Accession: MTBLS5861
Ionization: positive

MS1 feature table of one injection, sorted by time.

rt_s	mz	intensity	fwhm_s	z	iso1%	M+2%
74	439.322	2.8e4	9	-	-	-
76	480.281	3.9e4	10	1	44	-
76	473.329	3.2e4	9	1	44	-
77	374.290	5.0e4	7	1	24	-
77	491.289	3.4e4	7	1	52	-
77	437.307	2.7e4	10	1	38	-
81	355.265	8.7e4	9	1	30	-
81	373.276	6.6e4	10	-	-	-
84	256.966	9.1e4	52	1	8	-
89	331.083	4.7e4	7	-	-	-
91	491.290	8.2e4	14	-	-	-
91	507.267	5.6e4	9	-	-	-
91	447.246	3.6e4	14	-	-	-
91	431.268	2.6e4	15	-	-	-
91	589.258	2.5e4	7	1	45	-
91	493.289	2.5e4	10	-	-	-
93	496.277	3.3e4	9	-	-	-
94	209.202	1.0e5	7	-	-	-
94	327.233	8.5e4	7	-	-	-
94	345.245	3.5e4	9	-	-	-
96	341.249	1.7e5	5	1	28	-
96	353.249	1.6e5	9	1	36	-
96	371.260	1.5e5	11	1	39	-
96	389.271	1.3e5	9	1	40	-
96	359.261	8.6e4	7	-	-	-
96	395.294	5.9e4	12	-	-	-
96	465.296	5.1e4	9	-	-	-
96	450.300	4.6e4	9	-	-	-
96	396.291	4.6e4	9	-	-	-
96	473.292	4.2e4	9	-	-	-
96	429.267	4.1e4	9	-	-	-
96	360.263	4.0e4	11	-	-	-
96	399.258	3.9e4	7	-	-	-
96	421.275	3.8e4	11	-	-	-
96	483.345	3.6e4	9	-	-	-
96	597.375	3.5e4	11	-	-	-
96	595.351	3.5e4	11	-	-	-
96	525.315	3.4e4	11	-	-	-
96	486.329	3.2e4	9	-	-	-
96	409.276	3.2e4	9	-	-	-
96	420.280	3.2e4	11	-	-	-
96	448.312	3.2e4	7	-	-	-
96	501.320	3.2e4	16	-	-	-
96	516.303	3.1e4	7	-	-	-
96	305.249	3.1e4	9	-	-	-
96	433.330	3.0e4	11	-	-	-
96	459.281	3.0e4	9	-	-	-
96	565.382	3.0e4	9	-	-	-
96	416.249	2.9e4	9	-	-	-
96	581.344	2.9e4	9	-	-	-
96	527.332	2.9e4	9	-	-	-
96	430.269	2.9e4	9	-	-	-
96	581.382	2.8e4	9	-	-	-
96	375.220	2.8e4	12	-	-	-
96	361.245	2.7e4	9	-	-	-
96	307.264	2.7e4	9	-	-	-
96	403.257	2.7e4	12	-	-	-
96	309.212	2.7e4	12	-	-	-
96	478.269	2.6e4	9	-	-	-
96	401.251	2.6e4	16	-	-	-
96	460.254	2.6e4	9	-	-	-
96	277.181	2.6e4	9	-	-	-
96	471.281	2.5e4	11	-	-	-
96	571.355	2.5e4	9	-	-	-
96	453.268	2.4e4	11	-	-	-
96	525.355	2.4e4	9	-	-	-
96	433.273	2.3e4	16	-	-	-
96	480.334	2.3e4	14	-	-	-
96	466.293	2.3e4	9	-	-	-
98	391.287	1.1e5	7	-	-	-
98	413.307	9.7e4	7	1	35	-
98	410.304	9.6e4	9	-	-	-
98	455.318	8.9e4	7	-	-	-
98	409.310	8.4e4	7	-	-	-
98	337.253	8.4e4	12	-	-	-
98	489.324	7.8e4	7	1	39	-
98	407.288	7.8e4	9	-	-	-
98	589.305	7.7e4	11	-	-	-
98	427.324	7.4e4	7	-	-	-
98	439.322	7.2e4	7	1	39	-
98	437.307	7.1e4	7	-	-	-
98	415.321	7.1e4	7	-	-	-
98	411.294	6.9e4	9	-	-	-
98	473.328	6.8e4	7	-	-	-
98	483.307	6.7e4	7	1	36	-
98	591.321	6.7e4	7	1	50	-
98	397.311	6.6e4	7	-	-	-
98	412.307	6.4e4	7	-	-	-
98	441.302	6.4e4	9	-	-	-
98	431.317	6.3e4	9	1	39	-
98	424.307	6.3e4	7	-	-	-
98	457.333	6.2e4	7	1	41	-
98	499.313	6.1e4	7	-	-	-
98	408.288	6.1e4	7	-	-	-
98	425.306	6.0e4	9	-	-	-
98	453.303	5.9e4	9	1	46	-
98	452.316	5.9e4	9	-	-	-
98	487.309	5.8e4	9	1	42	-
98	459.311	5.8e4	7	-	-	-
98	475.303	5.7e4	7	1	33	62
98	467.317	5.7e4	9	-	-	-
98	471.313	5.6e4	9	-	-	-
98	319.236	5.5e4	12	-	-	-
98	517.320	5.4e4	7	-	-	-
98	335.233	5.4e4	7	-	-	-
98	261.223	5.3e4	5	-	-	-
98	481.289	5.2e4	7	-	-	-
98	469.333	5.2e4	9	-	-	-
98	505.321	5.1e4	9	-	-	-
98	458.302	5.1e4	7	-	-	-
98	392.289	5.0e4	7	-	-	-
98	422.293	4.9e4	9	-	-	-
98	456.323	4.9e4	7	-	-	-
98	377.282	4.8e4	7	-	-	-
98	417.271	4.8e4	7	-	-	-
98	423.290	4.8e4	9	-	-	-
98	432.287	4.7e4	7	-	-	-
98	451.321	4.7e4	7	-	-	-
98	295.228	4.7e4	7	-	-	-
98	457.297	4.6e4	9	-	-	-
98	405.273	4.6e4	9	-	-	-
98	421.311	4.6e4	7	-	-	-
98	453.337	4.5e4	7	-	-	-
98	417.336	4.4e4	7	-	-	-
98	484.365	4.4e4	5	-	-	-
98	435.291	4.4e4	9	-	-	-
98	399.327	4.4e4	7	-	-	-
98	393.281	4.3e4	9	-	-	-
98	419.294	4.3e4	7	-	-	-
98	321.245	4.3e4	9	-	-	-
98	557.339	4.2e4	9	-	-	-
98	593.336	4.2e4	9	1	60	-
98	384.256	4.2e4	7	-	-	-
98	430.309	4.2e4	7	-	-	-
98	429.302	4.2e4	9	-	-	-
98	485.327	4.2e4	9	-	-	-
98	353.208	4.2e4	5	-	-	-
98	427.286	4.1e4	9	-	-	-
98	387.257	4.1e4	9	-	-	-
98	468.321	4.1e4	11	-	-	-
98	469.298	4.1e4	9	-	-	-
98	293.213	4.1e4	9	-	-	-
98	277.218	4.0e4	7	-	-	-
98	521.321	4.0e4	11	-	-	-
98	440.298	4.0e4	9	-	-	-
98	513.313	4.0e4	11	-	-	-
98	474.331	4.0e4	7	-	-	-
98	449.304	4.0e4	12	-	-	-
98	471.349	4.0e4	7	-	-	-
98	443.317	3.9e4	9	1	45	-
98	523.342	3.9e4	9	-	-	-
98	498.325	3.9e4	9	-	-	-
98	485.295	3.9e4	9	-	-	-
98	451.287	3.9e4	9	-	-	-
98	491.339	3.9e4	7	-	-	-
98	539.329	3.9e4	9	-	-	-
98	439.286	3.9e4	9	-	-	-
98	512.340	3.8e4	7	-	-	-
98	503.307	3.8e4	9	-	-	-
98	565.349	3.8e4	7	-	-	-
98	500.308	3.8e4	5	-	-	-
98	477.322	3.7e4	7	-	-	-
98	351.232	3.7e4	7	-	-	-
98	383.248	3.7e4	11	-	-	-
98	503.338	3.7e4	9	-	-	-
98	558.343	3.7e4	5	-	-	-
98	369.245	3.6e4	9	-	-	-
98	529.318	3.6e4	11	-	-	-
98	536.334	3.6e4	14	-	-	-
98	506.322	3.6e4	11	-	-	-
98	474.296	3.6e4	11	-	-	-
98	413.269	3.6e4	11	-	-	-
98	583.353	3.5e4	9	-	-	-
98	540.335	3.5e4	5	-	-	-
98	463.315	3.5e4	14	-	-	-
98	455.284	3.4e4	9	-	-	-
98	487.342	3.3e4	7	-	-	-
98	461.298	3.3e4	11	-	-	-
98	418.265	3.3e4	9	-	-	-
98	378.278	3.3e4	7	-	-	-
98	488.340	3.3e4	7	-	-	-
98	470.339	3.3e4	7	-	-	-
98	438.286	3.2e4	9	-	-	-
98	519.334	3.1e4	11	-	-	-
98	475.343	3.1e4	7	-	-	-
98	381.317	3.1e4	5	-	-	-
98	555.322	3.0e4	7	-	-	-
98	374.238	3.0e4	9	-	-	-
98	445.298	3.0e4	9	-	-	-
98	359.227	3.0e4	7	-	-	-
98	623.351	3.0e4	7	-	-	-
98	531.316	3.0e4	14	-	-	-
98	472.315	2.9e4	9	-	-	-
98	428.297	2.9e4	11	-	-	-
98	406.268	2.9e4	11	-	-	-
98	416.293	2.9e4	9	-	-	-
98	400.254	2.9e4	9	-	-	-
98	460.313	2.9e4	16	-	-	-
98	402.274	2.9e4	12	-	-	-
98	571.309	2.9e4	9	-	-	-
98	472.282	2.9e4	9	-	-	-
98	441.336	2.8e4	7	-	-	-
98	530.351	2.8e4	7	-	-	-
98	323.238	2.8e4	7	-	-	-
98	394.295	2.8e4	5	-	-	-
98	411.324	2.8e4	5	-	-	-
98	467.281	2.8e4	9	-	-	-
98	406.299	2.8e4	9	-	-	-
98	456.291	2.8e4	9	-	-	-
98	519.302	2.8e4	9	1	52	-
98	436.273	2.8e4	7	-	-	-
98	465.330	2.7e4	5	-	-	-
98	379.257	2.7e4	12	-	-	-
98	542.345	2.7e4	9	-	-	-
98	435.327	2.6e4	7	-	-	-
98	485.367	2.6e4	5	-	-	-
98	530.318	2.6e4	9	-	-	-
98	388.259	2.6e4	9	-	-	-
98	317.216	2.6e4	9	-	-	-
98	365.238	2.6e4	11	-	-	-
98	414.277	2.6e4	9	-	-	-
98	528.336	2.6e4	11	-	-	-
98	556.330	2.6e4	12	-	-	-
98	275.202	2.6e4	9	-	-	-
98	434.298	2.6e4	7	-	-	-
98	470.301	2.6e4	11	-	-	-
98	425.269	2.5e4	9	-	-	-
98	481.329	2.5e4	11	-	-	-
98	323.258	2.5e4	9	-	-	-
98	478.321	2.5e4	9	-	-	-
98	615.394	2.5e4	9	-	-	-
98	291.198	2.5e4	9	-	-	-
98	587.291	2.5e4	11	-	-	-
98	363.262	2.4e4	9	-	-	-
98	437.271	2.4e4	9	-	-	-
98	449.326	2.4e4	7	-	-	-
98	512.306	2.4e4	11	-	-	-
98	502.300	2.4e4	9	-	-	-
98	377.238	2.4e4	9	-	-	-
98	303.233	2.4e4	9	-	-	-
98	462.325	2.4e4	7	-	-	-
98	505.353	2.3e4	9	-	-	-
98	381.277	2.3e4	11	-	-	-
98	445.332	2.3e4	7	-	-	-
100	309.260	3.1e4	7	-	-	-
100	82.945	2.9e4	7	-	-	-
100	123.972	2.4e4	7	-	-	-
110	188.130	1.2e5	7	-	-	-
110	435.170	7.8e4	7	1	24	57
110	189.123	5.2e4	7	1	10	-
110	313.025	3.1e4	7	-	-	-
122	447.299	6.1e4	17	1	26	-
140	186.035	3.4e4	147	-	-	-
161	199.182	1.8e5	8	1	16	-
164	224.129	3.6e4	105	-	-	-
172	116.071	1.0e5	8	1	7	-
172	234.171	9.0e4	8	1	13	4
179	257.170	1.8e5	19	1	16	6
179	569.337	6.4e4	16	1	37	-
181	155.071	6.5e4	9	1	10	-
181	393.262	6.4e4	9	1	24	-
181	352.235	6.2e4	9	-	-	-
181	335.208	4.9e4	9	1	19	-
188	921.319	1.2e5	7	1	47	16
188	557.169	5.7e4	9	1	32	-
188	885.248	2.5e4	7	1	45	-
189	318.229	7.9e4	7	1	21	-
193	297.244	1.1e5	9	1	20	-
193	279.233	4.9e4	9	1	18	-
193	315.255	4.0e4	9	1	19	-
195	281.249	3.2e4	7	-	-	-
198	217.108	1.7e5	7	1	11	-
198	261.135	1.1e5	7	1	14	-
198	163.133	6.2e4	7	-	-	-
198	401.217	2.4e4	7	1	28	-
200	544.338	3.3e4	8	1	51	-
205	357.281	4.5e4	12	1	29	-
207	541.342	7.4e4	24	1	38	16
208	510.299	6.2e4	8	1	38	14
210	583.352	1.4e5	9	1	37	10
212	277.181	1.6e5	7	1	21	-
212	355.265	1.0e5	15	-	-	-
212	216.162	9.0e4	7	-	-	-
212	373.276	6.5e4	15	-	-	-
212	341.056	6.2e4	7	-	-	-
212	385.271	3.9e4	7	1	32	-
212	217.156	3.6e4	7	-	-	-
212	337.242	2.8e4	7	-	-	-
213	381.313	9.8e4	9	1	26	-
217	226.200	9.4e4	7	-	-	-
217	581.338	3.3e4	12	1	44	-
218	480.317	2.7e4	19	-	-	-
218	581.335	2.3e4	14	-	-	-
220	293.213	9.9e4	10	1	21	-
220	391.287	4.9e4	9	-	-	-
220	184.083	3.4e4	122	-	-	-
220	309.259	2.9e4	7	-	-	-
222	414.322	2.4e4	19	-	-	-
225	540.385	2.6e4	17	1	46	-
227	465.335	1.1e5	9	1	41	-
227	353.249	5.1e4	9	1	27	-
227	424.308	3.4e4	10	-	-	-
227	439.322	2.8e4	64	-	-	-
227	371.261	2.8e4	10	1	34	-
229	132.048	4.7e4	7	-	-	-
231	494.350	1.2e5	7	1	35	14
231	632.362	3.9e4	9	1	44	28
232	401.340	3.2e4	12	-	-	-
232	451.292	2.3e4	10	-	-	-
234	366.251	4.5e4	7	-	-	-
234	538.354	4.1e4	45	-	-	-
236	323.227	1.8e5	7	1	16	8
236	217.108	1.4e5	7	-	-	-
236	273.171	8.6e4	7	-	-	-
236	89.060	7.6e4	7	-	-	-
236	155.071	6.7e4	7	-	-	-
236	491.314	6.3e4	10	1	37	21
236	363.251	5.7e4	5	-	-	-
236	163.133	4.4e4	5	-	-	-
236	327.180	3.6e4	5	-	-	-
236	446.311	2.8e4	24	-	-	-
236	457.333	2.7e4	83	-	-	-
236	473.305	2.6e4	12	-	-	-
237	512.340	4.5e4	9	1	50	-
239	408.313	1.9e5	9	1	29	-
239	355.265	1.1e5	10	1	28	-
239	373.276	6.8e4	9	1	30	-
239	311.223	3.9e4	14	1	22	-
239	337.253	3.3e4	10	1	33	-
241	453.303	3.2e4	10	1	44	-
243	455.318	4.6e4	12	1	36	-
243	585.274	4.2e4	9	1	36	-
244	462.304	2.3e4	12	-	-	-
246	392.293	3.8e4	24	-	-	-
250	300.161	1.3e5	7	-	-	-
250	425.317	2.7e4	7	-	-	-
251	275.202	3.6e4	17	1	24	-
253	367.072	1.2e5	7	-	-	-
253	243.172	8.1e4	7	-	-	-
253	543.264	6.8e4	7	-	-	-
253	545.263	4.1e4	7	-	-	-
253	321.245	3.3e4	10	-	-	-
255	262.203	9.4e4	7	1	18	-
255	144.102	6.5e4	7	-	-	-
255	297.074	5.0e4	7	-	-	-
255	497.339	3.8e4	21	-	-	-
255	468.320	2.6e4	12	-	-	-
255	401.340	2.5e4	15	1	29	-
256	380.266	3.7e4	7	-	-	-
256	459.349	3.0e4	12	1	40	-
256	299.058	2.5e4	7	-	-	-
256	424.295	2.4e4	9	-	-	-
256	383.330	2.3e4	10	-	-	-
258	339.270	1.6e5	9	1	27	-
258	431.249	9.1e4	10	1	28	12
258	170.097	8.8e4	7	-	-	-
258	357.334	8.6e4	7	-	-	-
258	392.318	8.1e4	10	1	34	-
258	823.545	7.7e4	7	1	49	17
258	654.458	7.0e4	10	1	45	14
258	357.358	6.2e4	7	-	-	-
258	375.291	5.9e4	10	1	32	-
258	410.328	4.2e4	10	-	-	-
258	415.278	3.8e4	10	-	-	-
258	785.597	3.8e4	7	1	52	-
258	807.569	3.5e4	7	1	74	51
258	394.307	3.4e4	50	-	-	-
258	491.271	3.1e4	12	1	34	-
258	397.311	2.8e4	50	-	-	-
258	416.292	2.8e4	36	-	-	-
258	221.155	2.4e4	10	-	-	-
258	537.158	2.3e4	9	-	-	-
260	984.026	8.5e4	9	2	118	-
260	416.338	4.7e4	12	-	-	-
263	395.293	1.1e5	15	1	29	-
263	514.356	7.6e4	7	1	42	-
263	377.282	2.6e4	22	-	-	-
265	512.341	2.7e4	17	-	-	-
265	401.188	2.4e4	26	-	-	-
267	372.277	1.8e5	7	1	26	7
267	430.331	3.8e4	9	-	-	-
267	423.365	3.7e4	24	1	35	-
267	210.150	2.6e4	7	-	-	-
268	361.287	6.6e4	10	1	27	-
268	640.400	3.2e4	10	1	56	-
268	415.323	2.5e4	26	-	-	-
270	351.255	7.1e4	19	1	27	19
270	392.322	4.1e4	9	-	-	-
272	1191.635	3.7e4	7	2	127	-
272	386.292	2.7e4	12	-	-	-
274	1062.076	6.4e4	9	2	120	-
274	163.133	6.3e4	7	-	-	-
274	288.218	6.3e4	7	-	-	-
274	399.325	2.6e4	12	1	37	-
274	708.388	2.6e4	9	3	113	-
275	562.461	7.0e4	10	1	39	-
277	494.351	8.7e4	7	1	40	13
277	455.354	2.4e4	14	-	-	-
277	445.331	2.3e4	46	-	-	-
279	383.329	8.0e4	7	1	26	-
